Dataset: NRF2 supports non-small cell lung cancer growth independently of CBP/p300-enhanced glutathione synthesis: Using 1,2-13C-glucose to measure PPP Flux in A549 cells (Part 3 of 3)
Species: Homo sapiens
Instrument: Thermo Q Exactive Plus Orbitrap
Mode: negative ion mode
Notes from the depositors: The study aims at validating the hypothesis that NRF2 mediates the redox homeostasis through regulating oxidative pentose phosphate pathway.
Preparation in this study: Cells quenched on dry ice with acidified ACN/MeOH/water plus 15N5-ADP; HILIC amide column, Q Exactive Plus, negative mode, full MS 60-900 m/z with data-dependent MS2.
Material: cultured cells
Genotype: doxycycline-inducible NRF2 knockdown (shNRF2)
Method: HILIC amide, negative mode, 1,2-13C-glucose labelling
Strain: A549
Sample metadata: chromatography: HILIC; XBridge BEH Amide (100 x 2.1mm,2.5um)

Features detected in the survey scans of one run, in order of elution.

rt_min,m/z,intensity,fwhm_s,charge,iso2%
3.44,315.059,5.8e5,9,-,-
3.44,116.049,3.7e5,3,-,-
3.44,344.135,3.6e5,3,-,-
3.44,153.067,3.3e5,4,-,-
3.44,271.070,7.2e5,3,-,-
3.45,71.013,6.6e5,3,-,-
3.45,89.014,3.7e5,3,-,-
3.46,115.020,5.5e5,11,-,-
3.46,150.986,4.1e5,4,-,-
3.46,313.052,3.9e5,9,-,-
3.46,317.065,3.6e5,9,-,-
3.47,242.101,3.6e6,3,1,-
3.47,244.108,2.2e6,3,1,-
3.47,312.121,2.0e6,6,1,-
3.47,314.128,1.2e6,6,1,23
3.47,171.027,9.6e5,9,1,-
3.47,212.090,8.1e5,3,-,-
3.47,144.066,8.0e5,3,-,-
3.47,312.158,7.6e5,2,-,-
3.47,87.019,5.6e5,4,-,-
3.47,173.033,5.1e5,9,-,-
3.47,283.164,4.6e5,2,-,-
3.47,310.151,3.4e5,3,-,-
3.47,206.054,3.3e5,10,-,-
3.47,117.026,3.2e5,15,-,-
3.47,258.066,6.8e5,1,-,-
3.47,188.045,5.4e5,4,-,-
3.47,131.083,5.2e5,3,-,-
3.47,317.126,4.7e5,2,-,-
3.47,315.120,4.5e5,2,-,-
3.47,256.059,3.2e5,3,-,-
3.48,111.019,1.4e6,13,-,-
3.48,266.062,4.2e5,2,-,-
3.48,137.035,3.6e5,2,-,-
3.48,202.108,3.1e5,3,-,-
3.49,310.114,9.3e5,5,-,-
3.49,353.193,8.8e5,3,1,-
3.49,158.014,5.3e5,10,-,-
3.49,269.026,3.6e5,7,-,-
3.49,385.053,3.1e5,6,-,-
3.49,259.078,3.9e5,6,-,-
3.49,173.081,5.0e5,2,-,-
3.50,316.143,4.4e6,5,1,21
3.50,268.104,1.4e6,5,1,30
3.50,224.999,3.7e5,9,-,-
3.51,258.075,4.5e6,4,-,-
3.51,260.082,1.0e6,5,1,37
3.51,226.111,9.8e5,5,-,-
3.51,383.046,4.6e5,5,-,-
3.51,117.055,3.2e5,5,-,-
3.51,92.033,3.1e6,10,-,-
3.51,260.072,1.4e6,4,-,-
3.52,315.140,2.6e6,5,-,-
3.53,135.067,7.4e5,4,-,-
3.53,436.085,4.6e5,4,-,-
3.53,132.056,4.2e5,3,-,-
3.53,339.020,4.0e5,3,-,-
3.53,125.899,7.8e5,4,-,-
3.53,225.025,5.2e5,6,-,-
3.54,130.050,2.1e6,4,-,-
3.54,197.807,3.5e5,6,-,-
3.55,111.019,2.1e6,8,-,-
3.55,87.008,9.1e5,14,-,-
3.55,223.019,1.5e6,14,-,-
3.55,113.988,4.5e5,8,-,-
3.55,271.032,4.2e5,9,-,-
3.57,221.012,1.6e6,14,-,-
3.57,279.080,4.2e5,8,-,-
3.57,89.021,1.8e6,4,-,-
3.57,88.996,1.6e6,5,-,-
3.57,117.018,3.5e5,2,-,-
3.57,248.986,3.1e5,5,-,-
3.57,159.018,4.1e6,11,-,-
3.57,89.051,1.6e6,3,-,-
3.58,145.050,1.4e6,2,-,-
3.58,346.872,5.4e5,6,-,-
3.58,242.101,1.7e6,3,1,-
3.58,132.011,3.5e5,3,-,-
3.59,244.108,9.9e5,3,-,-
3.59,131.034,4.5e5,4,-,-
3.59,125.035,3.1e5,10,-,-
3.59,163.051,1.8e6,4,-,-
3.59,270.091,1.2e6,6,-,-
3.59,133.041,5.1e5,6,-,-
3.59,83.024,4.0e5,4,-,-
3.59,348.869,3.4e5,6,-,-
3.60,215.032,2.9e6,3,1,28
3.60,123.901,2.5e6,6,-,-
3.60,145.041,1.4e6,5,-,-
3.60,161.045,1.0e6,5,1,-
3.60,119.034,1.0e6,6,1,-
3.60,101.023,1.0e6,8,-,-
3.60,143.034,7.8e5,4,-,-
3.60,125.899,7.4e5,1,-,-
3.60,395.049,4.3e5,5,-,-
3.60,61.019,3.7e5,3,-,-
3.60,227.068,1.0e6,4,-,-
3.60,125.023,4.8e5,8,-,-
3.60,248.962,3.9e5,7,-,-
3.61,128.958,2.8e6,1,-,-
3.61,115.030,2.6e6,6,-,-
3.61,73.019,1.7e6,5,-,-
3.61,103.030,1.2e6,4,-,-
3.61,225.061,9.8e5,6,-,-
3.61,121.041,7.3e5,5,-,-
3.61,198.074,3.4e6,4,1,-
3.61,71.013,2.2e6,5,1,-
3.61,312.158,1.8e6,3,1,-
3.61,92.033,1.4e6,2,-,-
3.61,310.151,8.8e5,3,1,-
3.61,91.057,4.2e5,3,-,-
3.61,219.018,3.9e5,2,-,-
3.62,127.000,2.9e6,8,-,-
3.62,186.113,1.2e6,15,-,-
3.62,162.838,3.8e5,1,-,-
3.62,130.930,7.8e5,1,-,-
3.62,264.934,3.8e5,2,-,-
3.63,174.992,1.0e6,4,-,-
3.63,172.985,1.7e6,4,1,8
3.64,196.946,1.0e6,5,-,-
3.64,91.002,8.1e5,5,-,-
3.64,381.972,6.5e5,2,-,-
3.64,280.908,2.1e6,4,1,15
3.64,364.870,1.4e6,4,1,-
3.64,294.924,9.5e5,4,-,-
3.64,532.793,6.4e5,4,-,-
3.64,228.064,4.4e5,2,-,-
3.64,630.770,4.0e5,2,-,-
3.64,210.962,3.3e5,3,-,-
3.64,298.010,3.1e5,3,-,-
3.65,218.103,2.7e6,2,1,-
3.65,156.990,1.0e6,2,-,-
3.65,462.847,6.7e5,3,-,-
3.65,324.914,1.3e6,2,-,-
3.65,546.808,6.1e5,3,-,-
3.65,302.065,5.6e5,2,-,-
3.65,662.758,3.7e5,2,-,-
3.65,478.821,3.8e6,2,1,38
3.65,562.782,2.9e6,2,1,39
3.65,226.936,1.9e6,3,1,16
3.65,408.875,1.7e6,2,1,32
3.65,632.728,1.6e6,2,1,47
3.65,492.837,1.4e6,2,1,32
3.65,378.885,1.0e6,3,-,-
3.65,576.798,9.6e5,2,1,53
3.65,448.831,8.5e5,4,-,-
3.65,660.760,6.1e5,2,-,-
3.65,716.690,5.7e5,2,1,62
3.65,120.927,5.1e5,4,-,-
3.66,548.767,3.3e6,2,1,47
3.66,646.744,1.5e6,2,1,45
3.66,371.047,6.0e5,2,-,-
3.66,730.705,5.7e5,2,-,-
3.66,286.854,5.1e5,3,-,-
3.66,300.878,4.1e5,2,-,-
3.66,732.704,3.9e5,2,-,-
3.66,118.930,1.6e6,4,-,-
3.66,289.102,7.4e5,2,1,-
3.66,384.840,3.2e5,3,-,-
3.67,130.050,2.1e6,1,-,-
3.67,366.868,3.5e5,4,-,-
3.67,111.019,2.0e6,1,-,-
3.68,88.039,1.6e6,3,-,-
3.68,130.930,1.2e6,5,-,-
3.68,214.012,7.7e5,2,-,-
3.68,132.928,5.7e5,6,-,-
3.68,219.029,3.3e5,2,-,-
3.68,89.940,3.3e5,13,-,-
3.69,135.067,2.1e6,2,-,-
3.69,91.049,6.4e5,2,-,-
3.69,133.060,3.6e5,2,-,-
3.69,134.063,3.0e5,2,-,-
3.69,307.112,1.8e6,2,1,-
3.69,389.058,4.2e5,2,-,-
3.70,73.019,1.1e6,2,-,-
3.71,71.013,2.3e6,4,1,-
3.71,163.051,1.7e6,6,1,-
3.71,227.068,8.6e5,4,-,-
3.72,179.055,3.5e6,6,1,-
3.72,115.030,2.5e6,6,-,-
3.72,73.019,1.7e6,4,-,-
3.72,271.095,1.6e6,5,-,-
3.72,113.023,1.2e6,6,-,-
3.72,103.030,9.8e5,6,-,-
3.72,273.101,7.9e5,5,-,-
3.72,161.045,7.8e5,7,-,-
3.72,269.088,6.1e5,6,1,-
3.72,133.041,4.0e5,6,-,-
3.72,160.061,2.9e6,3,1,11
3.72,145.041,1.1e6,5,-,-
3.72,217.119,5.2e5,2,-,-
3.72,182.065,3.5e5,7,-,-
3.73,144.972,1.7e6,9,-,-
3.73,308.940,3.5e5,2,-,-
3.73,226.111,8.1e5,2,1,6
3.73,268.104,5.7e5,3,1,25
3.74,119.034,1.3e6,9,1,27
3.74,121.041,1.2e6,1,-,-
3.74,217.039,5.1e5,5,-,-
3.74,312.130,4.2e5,3,1,-
